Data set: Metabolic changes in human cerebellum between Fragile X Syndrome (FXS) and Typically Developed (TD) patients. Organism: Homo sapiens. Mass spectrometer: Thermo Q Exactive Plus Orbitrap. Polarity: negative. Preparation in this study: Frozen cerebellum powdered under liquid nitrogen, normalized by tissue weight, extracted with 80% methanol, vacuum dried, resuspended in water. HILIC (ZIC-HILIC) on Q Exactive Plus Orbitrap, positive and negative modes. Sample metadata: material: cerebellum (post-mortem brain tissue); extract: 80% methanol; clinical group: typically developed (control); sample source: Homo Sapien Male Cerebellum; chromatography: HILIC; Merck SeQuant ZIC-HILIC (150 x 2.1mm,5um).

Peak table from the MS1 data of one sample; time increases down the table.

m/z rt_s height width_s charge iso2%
183.102 152 3.3e4 12 - -
199.006 152 3.2e4 7 - -
910.975 152 2.8e4 6 - -
385.223 152 2.8e4 9 - -
881.967 152 2.8e4 6 - -
299.088 152 2.6e4 3 - -
155.070 152 2.5e4 34 - -
625.291 152 2.5e4 4 - -
600.642 152 2.3e4 6 3 -
170.081 152 2.3e4 26 - -
419.011 152 2.3e4 4 - -
762.945 152 2.2e4 6 - -
330.203 152 2.2e4 6 - -
150.001 152 2.1e4 34 - -
464.302 152 4.2e4 4 1 -
311.666 152 4.0e4 5 - -
551.219 152 4.0e4 4 - -
309.102 152 2.3e4 4 - -
102.056 153 1.5e5 6 - -
134.006 153 1.5e5 9 - -
731.697 153 1.3e5 9 3 -
880.462 153 1.3e5 7 2 -
586.639 153 1.0e5 6 3 -
924.488 153 9.5e4 7 2 -
103.502 153 9.3e4 7 - -
903.465 153 9.2e4 7 2 -
945.511 153 8.7e4 15 2 -
103.557 153 8.3e4 9 - -
184.097 153 6.5e4 6 - -
952.500 153 5.8e4 7 2 -
254.698 153 3.9e4 6 3 -
103.500 153 2.9e4 6 - -
707.678 153 2.9e4 7 3 -
103.555 153 2.5e4 9 - -
293.151 153 2.3e4 4 - -
138.019 153 2.3e4 10 - -
781.438 153 2.0e4 7 - -
261.134 153 2.0e4 5 - -
620.995 153 2.4e4 7 3 -
170.996 155 8.2e4 38 - -
